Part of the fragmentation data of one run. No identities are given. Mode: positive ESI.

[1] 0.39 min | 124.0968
73.0640 262
79.0544 346
83.0603 601
89.0597 999
96.0444 811
96.0528 257
105.9418 283
106.0651 685

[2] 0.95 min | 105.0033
68.9822 136
86.9928 331
95.0492 16
105.0033 999

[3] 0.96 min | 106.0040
59.0678 8
69.9830 120
87.9935 309
89.0419 22
106.0040 999

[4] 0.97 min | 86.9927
58.0563 27
59.0493 27
68.9822 406
86.9927 999

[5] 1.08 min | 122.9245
56.0441 286
67.0543 599
69.8996 296
80.0495 454
81.0700 999
94.9298 355
95.0855 636
96.0444 683
122.9247 806

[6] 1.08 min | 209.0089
122.9246 205
124.9227 460
209.0090 999

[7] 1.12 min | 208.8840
122.9246 519
124.9227 999

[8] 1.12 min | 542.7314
122.9245 955
206.8859 999
290.8470 390

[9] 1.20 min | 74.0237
56.0498 175
57.0337 64
57.0701 58
64.2965 17
69.0513 15
74.0237 999

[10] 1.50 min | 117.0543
70.0652 271
71.0685 999

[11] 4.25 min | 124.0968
82.0653 328
83.0604 493
86.0827 373
89.0597 838
96.0445 999
96.0525 322
96.0557 311
106.0654 576
107.0701 615
109.9364 299

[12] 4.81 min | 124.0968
68.0496 311
79.0541 574
80.0495 382
83.0603 476
89.0597 972
96.0445 999
96.0808 475
106.0651 420

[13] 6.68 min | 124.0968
80.0495 436
82.0651 357
83.0603 577
89.0598 491
96.0444 999
96.0807 817
103.1118 291
106.0648 430
107.0732 467
112.0394 323

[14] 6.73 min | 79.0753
52.8833 48
55.4268 45
59.6904 39
61.0108 360
62.0186 82
63.9979 999
67.1686 52

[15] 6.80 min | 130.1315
57.0701 777
74.0964 999
84.0446 22
88.1121 190
130.1333 37

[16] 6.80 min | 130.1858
57.0701 765
74.0964 999
88.1121 185

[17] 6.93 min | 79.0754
50.9522 42
61.0108 342
61.0875 53
62.0187 66
62.3377 48
63.9979 999
68.0702 46

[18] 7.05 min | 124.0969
79.0544 434
80.0495 475
81.0528 313
82.0651 326
82.0732 464
83.0603 375
89.0598 364
96.0444 999
96.0810 522
106.0651 712

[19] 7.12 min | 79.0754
56.0241 49
61.0109 363
62.0186 76
63.9979 999
68.0298 58
77.2173 58

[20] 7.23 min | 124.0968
63.9912 314
68.0578 404
79.0546 358
83.0603 466
89.0593 340
96.0443 999
96.0808 689
106.0651 580
107.0701 367

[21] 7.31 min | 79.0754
51.0208 40
58.0009 43
61.0108 380
62.0187 60
63.9979 999
68.8129 44
69.2195 44
70.4973 48

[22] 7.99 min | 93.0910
53.0389 132
58.9824 65
77.0385 98
91.0542 999

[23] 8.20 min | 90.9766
55.9285 226
62.9819 440
65.0387 999
75.0863 474

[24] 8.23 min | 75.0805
53.0024 999
58.0290 134
58.0653 206
59.0732 281
65.9289 157
68.7859 123

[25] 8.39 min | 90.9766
59.0687 517
62.9819 999
65.0388 890
71.9855 343
73.0841 310
75.0864 690
82.9644 367
90.9766 626

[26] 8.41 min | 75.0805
53.0025 999
53.9977 136
56.5657 151
58.0290 324
58.0653 323
59.0732 142
67.9858 153
72.0278 131

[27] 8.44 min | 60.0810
53.0024 999
54.0013 777

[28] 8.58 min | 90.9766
54.0259 336
54.8991 369
59.0492 409
59.0686 538
62.9819 999
65.0386 979
71.9855 307
75.0863 541
82.9400 356
90.9765 844

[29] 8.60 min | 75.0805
53.0025 999
54.4265 177
56.5005 137
57.0929 156
58.0289 239
58.0653 258
59.0731 382
62.9953 186
64.1176 179
70.2934 208

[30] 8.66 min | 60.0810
54.1207 929
56.4379 999
56.5931 928

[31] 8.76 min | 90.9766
59.0687 797
62.9818 999
65.0387 906
73.0840 428
75.0863 583
78.9399 398
90.9768 552

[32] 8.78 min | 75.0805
50.6487 159
50.7960 176
52.0184 207
53.0025 999
58.0290 313
58.0653 519
59.0441 166
59.0731 435
62.6974 151
72.3967 158

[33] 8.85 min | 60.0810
56.0630 999

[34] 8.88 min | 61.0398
61.0399 113
61.0843 999

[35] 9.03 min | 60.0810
52.1096 754
53.0024 999

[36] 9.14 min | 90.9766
54.0250 365
59.0686 385
62.9819 480
65.0387 962
75.0688 320
75.0864 999
83.0837 313
90.9766 538

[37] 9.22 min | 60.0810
53.0024 999
54.5857 796
55.0528 688
57.0575 756

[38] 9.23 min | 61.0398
61.0398 136
61.0843 999

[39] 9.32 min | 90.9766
51.0329 380
53.9716 455
58.0654 383
59.0685 800
61.0754 517
62.9818 922
65.0387 999
73.0842 716
75.0863 903
90.9767 655

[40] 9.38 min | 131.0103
88.1121 724
89.1155 999
103.0540 82

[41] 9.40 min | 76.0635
58.0654 999
59.0731 937

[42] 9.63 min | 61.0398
61.0398 999
61.0650 149
61.0780 95
61.0843 732

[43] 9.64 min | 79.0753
51.8210 98
52.1890 85
60.3633 99
61.0108 382
63.9979 999
65.5429 104
70.5676 88

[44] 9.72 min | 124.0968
71.9558 336
80.0493 614
82.0733 368
96.0443 999
96.0806 600
96.0888 381
106.0651 475

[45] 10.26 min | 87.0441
59.0492 40
87.0441 999

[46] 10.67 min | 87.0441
69.0334 39
87.0441 999

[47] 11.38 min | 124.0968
79.0542 407
83.0604 520
89.0596 853
96.0443 999
106.0651 734

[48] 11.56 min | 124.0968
52.9218 252
82.0731 320
83.0603 459
89.0597 666
96.0444 999
96.0808 425
106.0652 626
107.0701 446

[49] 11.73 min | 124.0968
54.9703 310
55.9198 263
72.9074 273
79.0542 419
83.0604 485
89.0597 796
96.0444 999
106.0652 576
107.0700 369

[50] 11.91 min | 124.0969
52.0507 314
70.8943 369
80.0495 412
89.0597 984
96.0445 999
96.0808 781
106.0653 745
107.0702 628
111.9384 360

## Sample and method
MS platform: Q Exactive HF
Method: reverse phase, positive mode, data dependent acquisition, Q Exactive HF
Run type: pooled QC
Project: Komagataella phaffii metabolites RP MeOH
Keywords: yeast, RP, metabolites
